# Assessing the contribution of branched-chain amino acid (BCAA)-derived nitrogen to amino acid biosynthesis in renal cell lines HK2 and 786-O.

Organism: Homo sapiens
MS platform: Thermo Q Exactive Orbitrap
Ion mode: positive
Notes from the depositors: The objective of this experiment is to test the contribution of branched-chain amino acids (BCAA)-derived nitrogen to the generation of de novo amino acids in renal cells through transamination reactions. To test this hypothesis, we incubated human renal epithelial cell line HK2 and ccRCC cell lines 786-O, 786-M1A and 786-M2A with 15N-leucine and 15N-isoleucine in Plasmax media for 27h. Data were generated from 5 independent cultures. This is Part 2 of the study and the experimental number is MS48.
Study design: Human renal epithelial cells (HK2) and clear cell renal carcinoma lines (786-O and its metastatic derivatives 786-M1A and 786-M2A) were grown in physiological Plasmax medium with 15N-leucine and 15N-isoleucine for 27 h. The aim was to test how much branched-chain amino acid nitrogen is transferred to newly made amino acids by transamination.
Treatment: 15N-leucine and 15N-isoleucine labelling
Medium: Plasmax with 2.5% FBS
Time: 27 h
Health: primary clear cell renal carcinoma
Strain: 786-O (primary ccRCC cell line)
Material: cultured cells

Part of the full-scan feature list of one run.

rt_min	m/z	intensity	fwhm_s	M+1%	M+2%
15.79	245.149	7.8e4	194	-	-
15.82	241.154	9.6e5	405	-	-
15.82	189.134	7.1e5	15	-	-
15.82	617.820	9.9e4	26	-	-
15.82	707.220	7.8e4	49	-	-
15.84	90.110	1.3e5	135	-	-
15.84	715.804	1.2e5	8	-	-
15.86	98.984	8.5e5	44	-	-
15.86	124.041	1.2e5	89	-	-
15.86	612.180	7.6e4	92	-	-
15.90	235.153	9.4e4	160	-	-
15.97	181.028	1.1e5	125	-	-
15.99	618.071	1.2e5	18	-	-
15.99	125.037	1.2e5	160	-	-
15.99	261.241	9.1e4	162	-	-
16.01	90.104	2.0e5	132	-	-
16.01	142.086	1.1e5	159	-	-
16.01	156.101	1.0e5	160	-	-
16.03	236.896	1.0e5	91	-	-
16.03	212.985	8.5e4	151	-	-
16.03	137.065	7.5e4	24	-	-
16.05	706.790	8.4e4	14	-	-
16.05	212.061	7.7e4	22	-	-
16.07	153.090	8.6e4	152	-	-
16.12	139.050	1.5e5	27	-	-
16.12	144.101	1.3e5	72	-	-
16.12	710.360	1.2e5	24	-	-
16.12	111.044	1.0e5	158	-	-
16.12	187.998	8.6e4	128	-	-
16.12	619.193	8.5e4	35	-	-
16.12	165.113	7.5e4	24	-	-
16.14	709.788	1.3e5	17	-	-
16.16	619.068	1.2e5	15	-	-
16.16	350.325	8.7e4	71	-	-
16.18	228.122	9.1e4	115	-	-
16.20	170.117	1.7e5	159	-	-
16.22	618.320	7.9e4	24	-	-
16.27	326.850	8.9e4	146	-	-
16.27	212.064	8.2e4	49	-	-
16.29	143.010	9.3e4	193	-	-
16.29	150.026	8.4e4	164	-	-
16.29	329.024	8.1e4	10	-	-
16.29	161.095	7.9e4	130	-	-
16.29	122.060	7.8e4	166	-	-
16.31	177.054	3.0e5	165	-	-
16.31	188.091	8.9e4	159	-	-
16.31	621.315	7.7e4	9	-	-
16.33	219.189	3.6e5	49	-	-
16.33	140.021	1.5e5	228	-	-
16.33	254.993	1.4e5	165	-	-
16.33	207.158	1.3e5	160	-	-
16.33	304.936	8.0e4	83	-	-
16.37	710.074	1.3e5	21	-	-
16.37	333.188	7.7e4	116	-	-
16.40	203.222	2.0e5	167	-	-
16.40	167.012	7.9e4	155	-	-
16.42	710.502	1.2e5	18	-	-
16.44	332.278	1.6e5	99	-	-
16.46	177.111	8.8e4	160	-	-
16.46	115.075	8.8e4	162	-	-
16.46	111.080	7.6e4	162	-	-
16.48	304.229	8.6e4	160	-	-
16.50	707.362	8.7e4	14	-	-
16.52	109.101	1.4e5	163	-	-
16.52	95.060	8.7e4	164	-	-
16.57	709.789	1.2e5	27	-	-
16.57	155.117	9.5e4	162	-	-
16.57	264.252	7.5e4	104	-	-
16.59	344.226	1.0e5	198	-	-
16.59	174.112	9.0e4	199	-	-
16.67	284.196	1.3e5	112	-	-
16.67	710.502	9.2e4	16	-	-
16.70	157.028	2.6e5	159	-	-
16.70	139.050	1.5e5	71	-	-
16.70	618.320	8.7e4	10	-	-
16.70	707.076	7.8e4	19	-	-
16.72	310.234	2.4e5	206	-	-
16.72	619.069	1.1e5	50	-	-
16.72	201.159	7.9e4	159	-	-
16.72	210.133	7.6e4	60	-	-
16.74	159.065	1.3e5	157	-	-
16.74	711.072	9.2e4	39	-	-
16.76	180.044	8.7e5	158	-	-
16.76	617.945	9.2e4	17	-	-
16.76	684.200	8.9e4	99	-	-
16.78	253.179	2.7e5	167	-	-
16.80	98.984	8.2e5	24	-	-
16.80	127.111	1.0e5	158	-	-
16.82	132.101	1.1e5	160	-	-
16.82	128.143	7.8e4	55	-	-
16.87	328.983	8.3e4	159	-	-
16.89	374.061	1.5e5	89	-	-
16.89	116.001	1.3e5	159	-	-
16.89	710.930	9.1e4	27	-	-
16.89	621.317	9.0e4	18	-	-
16.89	706.791	8.1e4	17	-	-
16.91	223.096	1.8e5	162	-	-
16.91	618.694	1.3e5	13	-	-
16.91	709.932	1.2e5	12	-	-
16.91	154.086	1.1e5	205	-	-
16.91	171.137	8.5e4	167	-	-
16.93	372.064	1.5e5	98	-	-
16.93	105.953	1.3e5	164	-	-
16.93	152.128	1.2e5	165	-	-
16.93	332.161	7.6e4	46	-	-
16.95	140.997	1.5e5	130	-	-
16.95	176.989	8.9e4	44	-	-
16.95	329.024	8.2e4	17	-	-
16.95	326.991	7.7e4	32	-	-
16.97	166.046	1.1e5	111	-	-
16.97	710.217	9.6e4	28	66	-
16.97	289.226	8.5e4	163	-	-
16.97	169.085	7.7e4	137	-	-
17.00	710.074	1.2e5	21	-	-
17.00	618.070	1.1e5	10	-	-
17.02	143.039	3.6e5	106	-	-
17.02	137.079	9.5e4	151	-	-
17.04	88.075	9.3e5	354	5	-
17.04	279.158	5.6e5	164	-	-
17.04	236.112	2.5e5	169	-	-
17.04	234.133	2.4e5	163	-	-
17.04	141.090	1.6e5	162	-	-
17.04	107.070	1.4e5	163	-	-
17.06	332.004	4.1e5	164	-	-
17.06	320.242	2.5e5	162	-	-
17.06	306.253	2.3e5	164	-	-
17.06	256.165	2.0e5	159	-	-
17.06	129.127	1.4e5	164	-	-
17.06	85.051	1.2e5	160	-	-
17.06	130.966	1.1e5	89	-	-
17.06	167.106	1.1e5	160	-	-
17.06	252.158	8.0e4	53	-	-
17.08	618.943	1.6e5	6	-	-
17.08	710.643	1.2e5	13	-	-
17.10	182.023	4.9e5	143	-	-
17.10	212.127	1.1e5	128	-	-
17.10	710.929	1.1e5	17	-	-
17.10	223.049	1.1e5	116	-	-
17.10	304.265	9.7e4	119	-	-
17.10	202.068	8.6e4	60	-	-
17.10	304.262	8.3e4	132	-	-
17.10	261.159	8.0e4	159	-	-
17.10	213.148	7.6e4	10	-	-
17.13	102.127	4.4e5	169	-	-
17.13	132.076	3.0e5	5	-	-
17.13	348.027	1.4e5	205	-	-
17.13	283.164	1.1e5	158	-	-
17.13	117.091	1.1e5	160	-	-
17.13	251.053	8.1e4	41	-	-
17.15	215.163	1.4e5	164	-	-
17.15	236.148	9.3e4	159	-	-
17.15	413.264	9.1e4	198	-	-
17.15	181.122	7.5e4	119	-	-
17.17	300.201	1.1e5	160	-	-
17.19	188.127	1.1e5	163	-	-
17.19	252.047	8.2e4	35	-	-
17.21	98.984	8.6e5	23	-	-
17.21	346.030	3.9e5	164	-	-
17.21	232.039	1.5e5	39	-	-
17.21	220.177	1.2e5	143	-	-
17.21	119.039	1.0e5	81	-	-
17.21	710.502	8.3e4	10	-	-
17.21	338.265	7.5e4	147	-	-
17.23	143.106	1.2e5	163	-	-
17.23	325.176	1.2e5	53	-	-
17.23	463.145	9.8e4	153	-	-
17.25	327.026	7.7e4	5	-	-
17.30	179.010	8.0e4	17	-	-
17.30	130.142	7.7e4	160	-	-
17.32	137.983	5.3e5	16	-	-
17.32	96.957	3.5e5	14	-	-
17.32	316.187	2.5e5	67	-	-
17.32	228.006	9.5e4	6	-	-
17.34	296.050	2.4e5	10	-	-
17.34	350.229	2.0e5	18	-	-
17.34	177.976	1.2e5	13	-	-
17.34	208.001	9.0e4	7	-	-
17.34	388.252	8.6e4	190	-	-
17.36	129.138	8.9e5	170	-	-
17.36	162.928	8.1e5	43	-	-
17.36	164.929	7.2e5	31	-	-
17.36	203.955	6.0e5	13	-	-
17.36	149.117	3.1e5	165	-	-
17.36	173.078	2.3e5	20	-	-
17.36	253.058	2.1e5	11	-	-
17.36	121.966	1.6e5	93	-	-
17.36	120.972	1.3e5	10	-	-
17.36	201.109	1.2e5	11	-	-
17.36	122.006	1.1e5	9	-	-
17.36	301.140	9.9e4	56	-	-
17.36	214.028	8.0e4	9	-	-
17.36	305.146	7.6e4	18	-	-
17.38	136.949	6.9e5	18	-	-
17.38	166.974	5.7e5	15	-	-
17.38	142.948	5.6e5	16	-	-
17.38	256.058	5.4e5	11	-	-
17.38	252.024	3.6e5	15	-	-
17.38	140.971	3.4e5	10	-	-
17.38	186.943	3.3e5	10	-	-
17.38	180.963	2.6e5	31	-	-
17.38	154.946	1.6e5	6	-	-
17.38	204.922	1.5e5	13	-	-
17.38	257.135	1.3e5	13	-	-
17.38	312.906	1.3e5	13	-	-
17.38	243.119	1.2e5	9	-	-
17.40	215.124	5.7e5	68	-	-
17.40	186.911	4.5e5	24	-	-
17.40	235.079	3.1e5	37	-	-
17.42	226.936	2.8e5	14	-	-
17.42	454.841	2.2e5	15	-	-
17.42	84.963	1.5e5	7	-	-
17.44	128.945	1.0e6	19	-	-
17.44	374.856	7.2e5	22	-	-
17.44	350.986	6.4e5	27	-	-
17.44	226.904	5.0e5	24	-	-
17.44	128.935	4.0e5	18	-	-
17.44	152.948	2.7e5	16	-	-
17.44	352.983	2.2e5	18	-	-
17.44	213.145	2.2e5	15	-	-
17.44	484.894	2.2e5	5	-	-
17.44	352.874	2.0e5	11	-	-
17.44	168.922	1.6e5	10	-	-
17.44	332.867	7.9e4	6	-	-
17.46	128.971	8.7e5	11	-	-
17.46	128.992	8.2e5	18	-	-
17.46	128.911	7.8e5	5	-	-
17.46	234.927	5.8e5	18	-	-
17.46	242.913	4.6e5	28	-	-
17.46	274.921	4.4e5	15	-	-
17.46	253.931	3.7e5	15	-	-
17.46	553.812	3.7e5	15	-	-
17.46	186.956	3.3e5	24	-	-
17.46	248.930	3.0e5	16	-	-
17.46	211.951	2.3e5	17	-	-
17.46	594.802	2.1e5	17	-	-
17.46	254.931	2.1e5	19	-	-
17.46	213.109	1.7e5	15	-	-
17.46	630.774	1.7e5	4	-	-
17.46	150.037	8.7e4	51	-	-
17.48	348.988	6.1e5	28	-	-
17.48	105.042	5.3e5	22	-	-
17.48	426.867	3.2e5	11	-	-
17.48	273.166	3.1e5	20	-	-
17.48	358.879	2.8e5	18	-	-
17.48	266.896	2.8e5	23	-	-
17.48	687.799	2.4e5	10	-	-
17.48	349.195	2.3e5	9	-	-
17.48	239.088	2.2e5	37	-	-
17.48	550.836	1.9e5	13	-	-
17.48	593.805	1.2e5	11	-	-
17.48	209.941	1.0e5	11	-	-
17.48	168.886	7.7e4	16	-	-
17.50	185.114	6.8e5	16	-	-
17.50	128.961	6.6e5	22	-	-
17.50	727.817	6.3e5	13	-	-
17.50	157.083	6.2e5	24	-	-
17.50	414.848	5.7e5	20	-	-
17.50	464.855	4.9e5	15	-	-
17.50	539.844	3.4e5	11	-	-
17.50	590.853	3.1e5	9	-	-
17.50	128.932	3.0e5	10	-	-
17.50	656.799	2.8e5	10	-	-
17.50	718.799	2.8e5	9	-	-
17.50	442.873	2.7e5	11	-	-
17.50	234.882	2.7e5	15	-	-
17.50	104.008	2.6e5	11	-	-
17.50	504.848	2.4e5	10	-	-
17.50	554.812	2.4e5	10	-	-
17.50	497.854	1.2e5	6	-	-
17.50	229.140	9.4e4	46	-	-
17.50	213.938	8.7e4	16	-	-
17.50	210.942	7.8e4	18	-	-
17.53	674.836	8.0e5	13	-	-
17.53	698.763	6.8e5	13	-	-
17.53	696.817	6.1e5	11	14	-
17.53	742.754	6.1e5	13	-	-
17.53	623.826	4.3e5	11	-	-
17.53	546.792	3.4e5	13	-	-
17.53	302.904	3.4e5	14	-	-
17.53	663.845	3.4e5	13	-	-
17.53	667.791	3.4e5	11	-	-
17.53	142.966	3.3e5	10	-	-
17.53	227.124	3.0e5	18	-	-
17.53	316.919	2.9e5	13	-	-
17.53	728.319	2.0e5	9	-	-
17.53	104.992	1.8e5	6	-	-
17.53	561.827	9.8e4	13	-	-
17.55	643.835	9.6e5	13	-	-
17.55	102.974	8.7e5	14	-	-
17.55	601.845	7.7e5	11	-	-
17.55	665.817	5.9e5	9	-	-
17.55	317.915	5.4e5	13	-	-
17.55	612.835	4.9e5	13	-	-
17.55	236.932	2.8e5	10	-	-
17.55	621.853	2.4e5	9	-	-
17.55	480.820	2.4e5	18	-	-
17.55	645.807	2.3e5	8	-	-
17.55	586.784	1.9e5	18	-	-
17.55	528.854	1.3e5	11	-	-
17.55	348.877	1.2e5	20	-	-
17.55	423.878	1.1e5	10	-	-
17.55	644.337	8.9e4	10	-	-
17.55	91.988	7.8e4	15	-	-
17.55	422.883	7.6e4	10	-	-
17.57	209.972	7.9e5	19	-	-
17.57	581.835	5.1e5	15	-	-
17.57	634.817	4.7e5	10	-	-
17.57	541.817	3.9e5	5	-	-
17.57	707.808	3.3e5	5	-	-
17.57	747.826	3.3e5	10	-	-
17.57	705.835	3.3e5	13	-	-
17.57	559.853	2.8e5	9	-	-
17.57	686.328	2.4e5	8	-	-
17.57	342.896	1.8e5	16	-	-
17.57	334.863	1.6e5	16	-	-
17.57	84.963	1.1e5	14	-	-
17.57	408.867	9.0e4	18	-	-
17.57	415.166	8.1e4	10	-	-
17.59	128.964	6.8e5	17	-	-
17.59	274.893	5.0e5	19	-	-
17.59	168.938	4.0e5	13	-	-
17.59	292.919	3.5e5	13	-	-
17.59	234.879	2.9e5	19	-	-
17.59	583.808	2.5e5	5	-	-
17.59	704.805	2.2e5	9	-	-
17.59	357.907	9.4e4	13	-	-
17.61	171.098	3.2e5	16	-	-
17.61	292.907	2.7e5	25	-	-
17.61	682.822	2.5e5	8	-	-
17.61	250.948	2.3e5	19	-	-
17.61	145.980	1.9e5	12	-	-
17.61	235.016	1.8e5	16	-	-
17.61	662.814	1.8e5	8	-	-
17.61	127.969	1.6e5	14	-	-
17.61	532.832	1.4e5	10	-	-
17.63	674.745	4.6e5	12	-	-
17.63	620.822	3.6e5	7	-	-
17.63	693.812	2.2e5	12	-	-
17.63	168.923	2.0e5	12	-	-
17.63	251.943	1.9e5	13	-	-
17.63	274.861	1.8e5	18	-	-
17.63	735.805	8.7e4	8	-	-
17.65	630.782	1.0e6	8	-	-
17.65	732.801	9.0e5	10	-	-
17.65	692.782	7.2e5	9	-	-
17.65	436.839	7.0e5	10	-	-
17.65	652.764	5.4e5	12	-	-
17.65	98.984	4.8e5	10	-	-
17.65	714.764	4.2e5	12	-	-
17.65	736.746	3.7e5	8	-	-
17.65	651.822	3.3e5	6	-	-
17.65	724.814	2.7e5	6	-	-
17.65	631.813	2.5e5	6	-	-
17.65	609.831	2.2e5	8	-	-
17.65	213.109	1.8e5	21	-	-
17.67	330.875	9.1e5	12	-	-
17.67	608.800	8.3e5	12	-	-
17.67	626.837	7.6e5	13	-	-
17.67	546.802	7.4e5	13	-	-
17.67	710.819	6.4e5	12	-	-
17.67	608.774	4.9e5	13	-	-
17.67	144.920	4.0e5	5	-	-
17.67	566.837	2.6e5	9	-	-
17.67	504.836	2.2e5	8	-	-
17.67	442.835	1.9e5	9	-	-
17.67	624.748	1.6e5	9	-	-
17.70	374.866	4.7e5	13	-	-
17.70	374.891	4.6e5	14	-	-
17.70	458.873	3.7e5	16	-	-
17.70	686.774	3.6e5	12	-	-
17.70	584.756	3.3e5	13	-	-
17.70	668.737	2.6e5	8	-	-
17.70	144.908	2.5e5	8	-	-
17.70	270.899	1.9e5	16	-	-
17.70	730.738	1.8e5	9	-	-
17.70	452.813	1.8e5	12	-	-
17.70	242.877	1.7e5	19	-	-
17.70	282.870	1.4e5	5	-	-
17.70	370.868	1.2e5	9	-	-
17.72	412.847	8.1e5	13	-	-
17.72	434.829	7.3e5	12	-	-
17.72	518.810	6.4e5	13	-	-
17.72	308.855	4.9e5	13	-	-
17.72	518.785	4.4e5	8	-	-
17.72	624.774	3.4e5	9	-	-
17.72	540.793	3.4e5	12	-	-
17.72	642.810	2.8e5	10	-	-
17.72	646.756	2.7e5	9	-	-
17.72	562.774	2.7e5	10	-	-
17.72	748.773	2.6e5	10	-	-
17.72	726.792	2.4e5	8	-	-
17.72	582.810	1.8e5	6	-	-
17.72	122.945	1.8e5	18	-	-
17.72	702.747	1.3e5	7	-	-
17.74	478.792	8.3e5	12	-	-
17.74	580.811	6.4e5	12	-	-
17.74	456.811	6.2e5	10	-	-
17.74	664.792	5.9e5	9	-	-
17.74	602.792	3.9e5	13	-	-
17.74	324.858	3.4e5	17	-	-
